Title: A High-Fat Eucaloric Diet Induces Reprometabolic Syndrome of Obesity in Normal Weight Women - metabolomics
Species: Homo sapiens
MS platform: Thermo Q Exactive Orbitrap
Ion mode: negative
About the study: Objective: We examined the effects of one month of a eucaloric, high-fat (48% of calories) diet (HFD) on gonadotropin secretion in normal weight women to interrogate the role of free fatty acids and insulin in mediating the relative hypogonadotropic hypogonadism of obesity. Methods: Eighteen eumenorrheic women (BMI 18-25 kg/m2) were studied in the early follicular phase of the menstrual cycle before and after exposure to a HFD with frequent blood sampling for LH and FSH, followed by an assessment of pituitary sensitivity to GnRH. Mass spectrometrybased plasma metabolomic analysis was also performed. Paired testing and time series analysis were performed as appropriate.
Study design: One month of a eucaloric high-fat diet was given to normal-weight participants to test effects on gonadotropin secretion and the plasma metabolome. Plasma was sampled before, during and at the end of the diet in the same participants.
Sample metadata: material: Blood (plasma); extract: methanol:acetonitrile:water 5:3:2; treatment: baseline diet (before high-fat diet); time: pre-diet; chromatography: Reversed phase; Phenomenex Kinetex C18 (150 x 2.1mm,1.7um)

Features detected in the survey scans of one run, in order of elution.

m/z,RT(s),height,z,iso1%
174.964,101,2.2e4,-,-
400.889,101,2.2e4,-,-
278.930,101,2.2e4,-,-
254.912,101,2.1e4,-,-
117.018,101,2.0e4,-,-
416.884,101,2.0e4,-,-
102.961,101,1.9e4,-,-
364.851,101,1.7e4,-,-
198.941,101,1.6e4,-,-
334.860,102,9.5e4,-,-
266.872,102,7.8e4,-,-
402.847,102,6.0e4,-,-
350.834,102,3.8e4,-,-
418.821,102,3.6e4,-,-
470.834,102,2.9e4,-,-
318.886,102,1.1e5,-,-
262.904,102,5.0e4,-,-
180.939,102,4.2e4,-,-
330.891,102,3.7e4,-,-
306.865,102,3.6e4,-,-
340.881,102,3.5e4,-,-
184.925,102,3.4e4,-,-
386.873,102,3.4e4,-,-
388.889,102,3.3e4,-,-
346.865,102,3.0e4,-,-
179.941,102,2.5e4,-,-
316.927,102,2.1e4,-,-
157.005,102,1.6e4,-,-
100.963,103,3.0e5,-,-
250.898,103,1.8e5,-,-
236.939,103,1.2e5,-,-
168.951,103,1.2e5,-,-
256.920,103,1.2e5,-,-
216.898,103,7.9e4,-,-
257.066,103,7.5e4,-,-
222.903,103,6.6e4,-,-
302.912,103,5.6e4,-,-
284.886,103,5.1e4,-,-
239.093,103,4.5e4,-,-
118.929,103,4.4e4,-,-
73.039,103,4.2e4,-,-
290.891,103,4.2e4,-,-
246.929,103,4.2e4,-,-
251.129,103,3.2e4,-,-
116.079,103,3.2e4,-,-
294.875,103,3.0e4,-,-
194.936,103,2.8e4,-,-
252.896,103,2.7e4,-,-
354.897,103,2.2e4,-,-
325.054,103,2.0e4,-,-
238.877,103,1.9e4,-,-
142.025,103,1.9e4,-,-
120.927,103,1.6e4,-,-
234.924,103,1.8e5,-,-
229.144,103,1.0e5,-,-
116.958,103,6.0e4,-,-
160.949,103,4.3e4,-,-
248.940,103,4.3e4,-,-
149.060,104,3.1e5,-,-
215.071,104,2.8e5,-,-
159.102,104,1.5e5,-,-
278.902,104,3.7e4,-,-
130.086,104,2.4e4,-,-
288.875,104,2.3e4,-,-
104.034,104,1.7e4,-,-
232.059,104,1.5e5,-,-
134.046,104,8.2e4,-,-
187.097,104,3.1e4,-,-
109.003,104,2.4e4,-,-
171.102,104,4.2e5,1,10
145.097,104,4.1e5,1,6
200.923,104,1.4e5,-,-
178.066,104,1.2e5,-,-
138.030,104,1.0e5,-,-
206.929,104,9.0e4,-,-
245.140,104,8.3e4,-,-
141.029,104,8.3e4,-,-
270.935,104,5.4e4,-,-
191.057,104,5.2e4,-,-
153.030,104,5.0e4,-,-
168.041,104,4.9e4,-,-
222.872,104,4.8e4,-,-
117.029,104,4.3e4,-,-
149.035,104,4.0e4,-,-
96.959,104,4.0e4,-,-
156.041,104,3.7e4,-,-
114.030,104,3.3e4,-,-
194.057,104,3.2e4,-,-
165.041,104,3.2e4,-,-
162.030,104,2.9e4,-,-
167.045,104,2.7e4,-,-
209.068,104,2.6e4,-,-
271.070,105,4.1e5,-,-
95.024,105,3.8e5,-,-
107.024,105,3.5e5,-,-
125.034,105,3.2e5,-,-
148.051,105,3.0e5,1,8
111.019,105,2.3e5,-,-
287.044,105,2.3e5,-,-
131.081,105,2.0e5,-,-
121.039,105,2.0e5,-,-
108.019,105,2.0e5,-,-
140.045,105,1.9e5,-,-
241.038,105,1.7e5,-,-
299.071,105,1.6e5,-,-
127.112,105,1.6e5,-,-
152.046,105,1.4e5,-,-
129.029,105,1.3e5,-,-
139.050,105,1.2e5,-,-
98.035,105,1.2e5,-,-
119.024,105,1.2e5,-,-
101.034,105,1.2e5,-,-
541.266,105,1.2e5,-,-
166.061,105,1.1e5,-,-
151.050,105,9.3e4,-,-
150.030,105,9.3e4,-,-
126.030,105,8.3e4,-,-
315.182,105,8.3e4,-,-
155.045,105,8.2e4,-,-
65.997,105,7.5e4,-,-
135.019,105,7.4e4,-,-
161.045,105,7.3e4,-,-
235.974,105,7.3e4,-,-
227.129,105,7.2e4,-,-
309.026,105,7.1e4,-,-
172.928,105,7.0e4,-,-
293.052,105,6.2e4,-,-
137.046,105,6.2e4,-,-
120.019,105,5.9e4,-,-
166.936,105,5.9e4,-,-
84.019,105,5.8e4,-,-
112.050,105,5.7e4,-,-
135.030,105,5.0e4,-,-
182.056,105,5.0e4,-,-
164.071,105,4.9e4,-,-
301.060,105,4.8e4,-,-
176.046,105,4.6e4,-,-
214.939,105,4.4e4,-,-
221.958,105,4.3e4,-,-
126.018,105,4.3e4,-,-
96.019,105,4.3e4,-,-
257.925,105,4.1e4,-,-
215.129,105,4.0e4,-,-
177.967,105,4.0e4,-,-
192.077,105,3.9e4,-,-
219.077,105,3.4e4,-,-
94.003,105,3.3e4,-,-
112.003,105,3.3e4,-,-
207.942,105,3.2e4,-,-
190.062,105,3.1e4,-,-
225.113,105,3.1e4,-,-
83.026,105,3.1e4,-,-
139.014,105,2.9e4,-,-
142.061,105,2.6e4,-,-
175.072,105,2.6e4,-,-
140.034,105,2.5e4,-,-
184.072,105,2.4e4,-,-
243.160,105,2.3e5,-,-
551.251,105,1.5e5,-,-
385.170,105,1.3e5,-,-
275.122,105,1.3e5,-,-
133.040,105,7.4e4,-,-
160.051,105,7.3e4,-,-
183.102,105,7.2e4,-,-
94.028,105,6.6e4,-,-
94.040,105,4.9e4,-,-
174.067,105,4.0e4,-,-
155.107,105,3.6e4,-,-
89.013,105,3.2e4,-,-
132.019,105,2.9e4,-,-
263.628,105,4.4e5,2,29
311.666,105,3.5e5,-,-
228.160,105,2.6e5,-,-
227.071,105,2.2e5,-,-
241.145,105,2.0e5,-,-
210.913,105,1.1e5,-,-
255.160,105,6.1e4,-,-
553.267,105,5.8e4,-,-
276.130,105,3.1e4,-,-
160.938,105,2.6e4,-,-
191.019,105,2.4e4,-,-
383.154,106,2.1e5,-,-
204.913,106,6.2e4,-,-
201.113,106,6.1e4,-,-
239.129,106,6.1e4,-,-
152.938,106,5.3e4,-,-
171.047,106,2.3e5,-,-
505.208,106,2.1e5,-,-
252.100,106,2.1e5,-,-
141.091,106,2.0e5,-,-
100.984,106,1.6e5,-,-
241.092,106,1.5e5,-,-
141.127,106,1.2e5,-,-
149.046,106,1.2e5,-,-
163.076,106,1.2e5,-,-
150.946,106,1.0e5,-,-
405.120,106,1.0e5,-,-
156.954,106,8.4e4,-,-
146.035,106,7.5e4,-,-
234.976,106,7.4e4,-,-
